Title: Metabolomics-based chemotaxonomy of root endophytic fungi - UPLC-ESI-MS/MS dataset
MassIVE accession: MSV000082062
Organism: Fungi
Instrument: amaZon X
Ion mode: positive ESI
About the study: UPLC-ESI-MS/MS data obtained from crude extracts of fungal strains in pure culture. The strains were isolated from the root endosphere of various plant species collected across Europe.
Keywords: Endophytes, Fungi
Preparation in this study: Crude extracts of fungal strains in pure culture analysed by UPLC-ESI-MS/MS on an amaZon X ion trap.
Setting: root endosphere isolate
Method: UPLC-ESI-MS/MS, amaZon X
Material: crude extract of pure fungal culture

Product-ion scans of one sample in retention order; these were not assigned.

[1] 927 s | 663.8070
Vs (> 60 %): [607.2996]
S (25–60 %): [551.2487, 608.2849]
M (5–25 %): [495.2572, 552.2303, 609.3323]
W (≤ 5 %): [449.2300, 496.2981, 551.7949, 552.5488, 553.3336, 607.8033, 610.3637, 662.2957]

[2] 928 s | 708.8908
Vs (> 60 %): [663.3939]
S (25–60 %): [664.3623]
M (5–25 %): [607.3119, 608.2988, 665.4452]
W (≤ 5 %): [551.3311, 609.3643]

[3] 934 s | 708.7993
Vs (> 60 %): [663.3981]
S (25–60 %): [607.3683, 664.2959]
M (5–25 %): [608.3201]
W (≤ 5 %): [551.2473, 609.3473, 665.3782]

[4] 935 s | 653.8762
Vs (> 60 %): [371.2071]
S (25–60 %): [313.1783, 329.1386, 372.1844]
M (5–25 %): [271.0681, 314.0436, 317.2182, 533.2634, 584.9282, 608.4286, 609.3104, 617.5234, 634.3644, 635.1569, 636.3454]
W (≤ 5 %): [281.0401, 318.2271, 319.2803, 330.2505, 373.2474, 407.1534, 415.2158, 434.2719, 519.4451, 561.9280, 565.9601, 606.9767, 607.3546, 611.3548, 616.4166, 618.4557, 624.2264, 629.2095, 630.5372, 635.7371, 637.2816]

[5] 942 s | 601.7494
Vs (> 60 %): [349.1389]
M (5–25 %): [350.1610, 415.2012, 459.3666, 545.4381, 592.1549, 599.4064]
W (≤ 5 %): [177.0530, 227.1925, 241.8968, 273.0221, 287.2092, 321.2404, 327.1453, 338.8992, 373.2406, 416.2436, 434.4302, 445.1603, 466.1781, 467.2360, 471.3347, 488.4071, 495.3062, 505.2738, 540.2094, 557.4391, 561.2095, 564.3627, 565.4315, 582.3281, 583.3311, 584.4047, 585.2114, 585.4777, 591.8673]

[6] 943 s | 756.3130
Vs (> 60 %): [429.2561, 487.3299]
S (25–60 %): [231.1182, 242.9612, 543.3422, 601.3624, 734.5629, 750.5088, 751.5393, 753.7910]
M (5–25 %): [371.2771, 488.2453, 546.3685, 621.4233, 670.4678, 675.5103, 699.6080, 728.9282, 737.5109, 745.3138, 745.7556, 754.2144, 754.5630]

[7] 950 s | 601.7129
Vs (> 60 %): [349.1609]
M (5–25 %): [350.1749, 459.3325, 545.3441]
W (≤ 5 %): [217.1780, 264.1779, 283.2284, 290.1152, 291.8985, 338.2717, 348.1484, 351.0365, 371.0995, 392.2406, 414.8257, 415.2031, 452.3459, 460.2668, 461.2820, 471.3127, 472.3786, 487.3006, 516.4279, 546.4940, 564.4291, 582.3480, 583.3025, 599.4327]

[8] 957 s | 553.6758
Vs (> 60 %): [519.3616]
S (25–60 %): [313.1659]
M (5–25 %): [273.1074, 314.1554, 327.1426, 461.3455, 520.3337]
W (≤ 5 %): [237.1246, 263.1396, 270.1753, 287.9703, 296.1278, 297.1871, 298.3339, 299.3539, 311.2817, 312.6693, 315.2248, 323.3024, 324.3827, 328.2365, 340.0974, 370.9547, 448.8658, 462.3227, 464.1392, 507.1169, 509.0858, 518.5562, 535.4031, 536.2238, 537.2402, 537.4258, 551.6581]

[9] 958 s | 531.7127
Vs (> 60 %): [349.1423, 493.3901, 494.3456]
S (25–60 %): [195.0679, 345.1523, 485.3161, 495.3643, 513.3531, 515.2806]
M (5–25 %): [251.0954, 273.1970, 274.0331, 291.0900, 338.3734, 344.7767, 346.1483, 351.1860, 359.1457, 362.8296, 363.1663, 396.2649, 403.2254, 419.2058, 435.3971, 436.3329, 457.3606, 459.2134, 486.2095, 487.3274, 488.9841, 497.1604, 498.1537, 512.3383, 512.7108, 514.3090, 516.0756]

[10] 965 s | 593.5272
Vs (> 60 %): [591.4258]
S (25–60 %): [573.4527, 574.3893, 575.1668, 589.3249]
M (5–25 %): [195.0856, 199.1374, 239.0691, 241.2014, 265.1398, 311.1799, 315.1469, 325.2633, 326.3491, 331.2456, 339.1105, 365.0533, 441.2422, 462.2292, 463.3939, 488.3344, 489.3908, 509.2543, 523.4266, 533.3386, 535.3307, 546.8832, 548.1772, 550.0096, 563.2040, 575.3364, 576.5201, 577.2155, 577.3914, 585.0531, 590.3583]

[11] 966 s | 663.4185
Vs (> 60 %): [607.2742, 663.4243]
S (25–60 %): [549.2668, 551.2521, 552.3010, 608.2955]
M (5–25 %): [336.1503, 337.1947, 449.2452, 489.3035, 495.2355, 543.4118, 550.2179, 661.4435]
W (≤ 5 %): [218.0854, 269.2546, 297.2995, 338.1443, 338.3629, 341.1680, 354.2451, 405.1738, 450.1049, 481.2579, 490.3925, 495.7992, 496.1960, 531.2843, 535.3273, 583.3639, 597.0795, 617.2880, 619.3558, 620.2035, 644.5656, 647.2958]

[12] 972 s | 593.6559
Vs (> 60 %): [437.2012, 509.2097, 546.5083, 574.4320, 574.9265]
S (25–60 %): [188.8970, 225.1155, 257.2993, 261.2548, 264.1469, 283.3322, 313.3378, 323.2940, 423.1779, 459.8036, 469.0835, 469.2618, 519.9280, 524.6738, 527.3010, 531.3053, 539.2505, 547.3217, 548.1973, 549.4822, 550.6169, 557.5236, 558.4978, 566.2833, 567.3344, 575.7354, 576.1522, 576.4966, 577.1870, 577.3208, 591.2943]

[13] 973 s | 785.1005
Vs (> 60 %): [233.1626, 380.1720, 429.1941, 485.3446, 487.3400, 504.2380, 545.3169, 572.6474, 642.3350, 670.4005, 675.4514, 679.4529, 689.9617, 700.8657, 712.9634, 717.4819, 718.4277, 727.3110, 734.3762, 775.7247, 776.4457]
S (25–60 %): [501.2581, 681.3657, 728.8356, 729.3987, 733.3657, 779.3952, 782.2116, 783.5941]

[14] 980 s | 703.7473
Vs (> 60 %): [419.1520, 569.3468]
S (25–60 %): [570.3196]
M (5–25 %): [263.0920, 420.1953]
W (≤ 5 %): [243.1458, 257.0266, 264.0844, 277.3030, 285.0922, 293.3348, 296.2510, 314.2408, 377.1775, 390.2719, 391.1353, 404.1467, 435.3286, 525.2428, 525.4523, 567.1721, 571.4940, 576.3342, 635.3293, 649.1161, 656.3220, 657.3345, 666.6754, 683.3725, 683.9861, 685.4568, 686.4305, 692.6477, 698.7461, 701.3703, 702.0842]

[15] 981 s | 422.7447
Vs (> 60 %): [134.1251, 336.2638, 337.2852]
S (25–60 %): [195.0862]
M (5–25 %): [135.1514, 148.1019, 162.1599, 170.1068, 196.1042, 239.1028, 296.1987, 322.2089, 338.2441, 350.3038, 351.2429, 376.7537, 377.2519, 407.1258]
W (≤ 5 %): [146.9984, 149.0314, 182.1365, 210.2568, 238.1076, 274.3119, 294.1952, 297.2564, 307.2755, 309.2666, 321.1376, 324.1876, 339.3484, 352.1967, 352.6956, 375.2603, 378.0842, 405.1981]

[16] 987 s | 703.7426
Vs (> 60 %): [419.1480, 569.3723]
S (25–60 %): [263.1427, 503.1912, 570.3715, 701.4333]
M (5–25 %): [285.0419, 286.0217, 350.1859, 371.1469, 404.2406, 420.1611, 445.9323, 533.5839, 553.4383, 563.0333, 571.4006, 577.1276, 577.3619, 578.9143, 583.3032, 589.6779, 628.9097, 635.2796, 645.0534, 656.1709, 657.3655, 678.0536, 684.5054, 685.2981, 686.3519, 689.6783, 694.4184, 700.0228, 701.7132, 702.0492]

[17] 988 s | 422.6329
Vs (> 60 %): [336.2613]
S (25–60 %): [134.1218, 337.2254]
M (5–25 %): [148.1133, 195.0919, 296.2169, 322.1818, 338.2809, 350.2833, 351.2512]
W (≤ 5 %): [120.0700, 135.1192, 149.1368, 176.0886, 190.1132, 210.1111, 252.1482, 274.2250, 297.0778, 297.2596, 309.2355, 321.1271, 323.0841, 323.3970, 339.1631, 340.8062, 352.2674, 352.6647, 364.2950, 365.3302, 377.0096, 377.3120, 378.0216, 378.3281, 379.2309, 406.2522]

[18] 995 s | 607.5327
Vs (> 60 %): [605.3561]
S (25–60 %): [551.2485]
M (5–25 %): [227.1860, 236.1781, 255.2248, 295.1376, 311.2021, 323.2210, 324.2596, 353.1678, 495.2329, 496.0907, 547.1518, 547.3269, 552.2592, 563.0252, 567.3380, 588.2974, 588.5992, 589.5137, 590.5045]
W (≤ 5 %): [296.3386, 297.2221, 323.3550, 351.2332, 361.1480, 411.2879, 496.2343, 497.2708, 543.3502, 545.3005, 546.3427, 568.4685, 570.4462, 590.2505, 591.0861]

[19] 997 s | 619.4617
Vs (> 60 %): [437.1418, 600.3411, 603.2521, 617.3289]
S (25–60 %): [405.7004, 438.1822, 499.3545, 602.2625, 604.2214]
M (5–25 %): [239.0988, 281.2562, 283.2372, 337.0211, 359.2222, 384.2717, 416.4857, 417.4082, 436.4176, 447.1749, 455.3093, 475.7722, 479.4126, 480.3969, 489.1596, 494.0781, 505.2106, 516.3839, 537.3503, 545.2966, 558.1595, 561.2297, 563.2583, 573.4542, 583.3025, 601.4249, 617.5032]

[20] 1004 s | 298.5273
Vs (> 60 %): [280.1380]
S (25–60 %): [112.0844, 250.9313, 253.0124, 254.9284, 279.2054]
M (5–25 %): [117.1130, 157.1156, 179.0528, 179.9564, 180.1497, 184.9598, 197.0535, 201.0523, 212.9275, 226.9590, 229.8961, 242.2094, 256.8653, 266.1782, 272.7707, 280.8031]

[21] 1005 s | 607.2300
Vs (> 60 %): [605.3511]
M (5–25 %): [227.2128, 255.2105, 323.2227, 495.2521, 588.3697, 605.5629]
W (≤ 5 %): [341.2066, 350.2224, 351.2044, 433.3772, 434.3510, 448.2068, 463.3223, 469.2725, 471.3656, 476.3074, 479.2153, 496.0221, 507.3163, 532.3021, 547.2832, 551.1438, 551.4434, 552.2111, 561.2163, 561.4545, 563.3016, 564.9907, 580.2392, 587.4426, 589.1882, 590.3354, 590.5137, 591.5389, 603.5546]

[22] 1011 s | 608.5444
Vs (> 60 %): [355.0690]
S (25–60 %): [589.3685]
M (5–25 %): [268.9648, 295.0530, 301.2092, 323.8656, 362.2764, 367.0844, 369.3967, 397.2718, 414.1803, 450.2549, 459.2403, 462.5226, 463.3211, 469.0218, 476.7721, 498.1187, 516.7422, 538.8976, 542.8344, 547.3660, 548.3993, 550.9902, 552.3037, 560.4278, 564.4985, 571.2095, 572.3035, 577.7092, 581.4911, 590.0841, 591.2794, 592.2925, 592.4294, 606.4906]

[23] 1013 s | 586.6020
Vs (> 60 %): [530.3245]
S (25–60 %): [474.2883, 531.3022]
M (5–25 %): [475.2692]
W (≤ 5 %): [335.1772, 372.2245, 393.2500, 476.3551, 517.3785, 532.2679, 534.3975, 535.5532, 546.6812, 569.3411]

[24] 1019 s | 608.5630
Vs (> 60 %): [354.9811]
M (5–25 %): [268.9362, 309.1964, 323.0543, 326.7700, 327.2398, 439.7097, 441.2107, 456.6732, 471.8034, 495.2388, 520.3154, 530.0847, 538.6289, 547.2874, 551.1670, 571.5062, 572.3435, 588.5089, 589.4723, 590.4092, 590.9100, 591.3681, 592.3989, 598.8088]
W (≤ 5 %): [249.2405, 321.3202, 346.1860, 354.3723, 505.2405, 538.1073, 541.3836, 546.4550, 561.0705, 562.8593, 591.6131]

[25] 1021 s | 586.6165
Vs (> 60 %): [474.3188, 530.3055]
M (5–25 %): [281.2037, 371.1544, 372.2662, 393.1549, 475.2536, 531.3572, 532.4227, 568.3934, 569.2993]
W (≤ 5 %): [283.2422, 311.2731, 319.0455, 335.0562, 387.3195, 390.9908, 409.9321, 435.2499, 459.2726, 462.5004, 476.2648, 498.5217, 499.3034, 500.3031, 501.1689, 537.4521, 539.4983, 540.1969, 542.8979, 567.1909, 568.1272, 570.2291, 570.4210, 571.2446, 572.5850]

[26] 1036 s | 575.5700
Vs (> 60 %): [393.1446, 559.2719]
S (25–60 %): [269.2465, 403.1544, 425.2381, 517.3833, 556.4045, 558.4766]
M (5–25 %): [173.0531, 196.1678, 227.1570, 255.2708, 296.3412, 304.3699, 335.1710, 394.0804, 405.1447, 406.7456, 407.7232, 426.1841, 449.3031, 455.2412, 509.2329, 515.3386, 529.3245, 531.1076, 531.3982, 532.3079, 533.4922, 538.4039, 547.3934, 557.3014, 557.4671, 560.3172, 565.1218, 573.5983]

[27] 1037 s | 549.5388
Vs (> 60 %): [298.3344]
S (25–60 %): [274.2648, 462.4176, 531.3438]
M (5–25 %): [198.9903, 241.1198, 256.2421, 260.2432, 261.1536, 270.2610, 296.3125, 308.2262, 311.2645, 313.2566, 343.2376, 362.8789, 377.1808, 379.7835, 380.8558, 406.6790, 413.6567, 422.2387, 463.3468, 465.1443, 491.4561, 493.3690, 503.2693, 504.2301, 512.9481, 516.3328, 530.4004, 531.5419, 532.0233, 532.2275, 533.0794, 538.5876]

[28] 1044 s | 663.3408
Vs (> 60 %): [607.2811]
S (25–60 %): [549.2703, 551.2659, 608.2759]
M (5–25 %): [336.1555, 337.1263, 338.3337, 449.2380, 495.2401, 550.2437, 552.2680, 661.3601]
W (≤ 5 %): [296.3492, 297.3203, 310.3662, 339.4206, 340.4088, 353.9963, 405.2436, 448.8982, 450.2448, 481.2737, 489.4083, 496.2136, 514.2717, 520.9292, 532.4595, 551.8171, 605.4142, 606.6216, 607.7722, 629.5042, 633.7064, 645.4575, 646.5987, 647.2466]

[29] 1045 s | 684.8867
Vs (> 60 %): [429.0284]
S (25–60 %): [355.0491, 430.0273]
M (5–25 %): [356.0409, 431.0300, 640.2761]
W (≤ 5 %): [268.9766, 270.9010, 284.9796, 286.0401, 295.0415, 324.9964, 326.9749, 342.9274, 357.0179, 358.9278, 359.8872, 360.3491, 361.2766, 361.4459, 361.9118, 362.8016, 374.7742, 393.3212, 393.7409, 394.1668, 445.0571, 641.2650, 667.4998, 668.3812, 669.1989, 676.6171, 681.7730, 683.3114]

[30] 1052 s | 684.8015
Vs (> 60 %): [429.0084]
S (25–60 %): [430.0212]
M (5–25 %): [268.8976, 355.0128, 356.0351, 431.0103]
W (≤ 5 %): [284.9802, 285.9091, 324.9295, 325.9272, 340.9008, 344.9640, 356.9500, 358.9985, 359.3771, 359.7203, 360.2075, 360.9583, 363.1784, 364.1440, 365.2368, 375.0801, 393.6882, 430.6952, 445.1849, 445.9218, 640.3044, 666.6048, 667.5999]
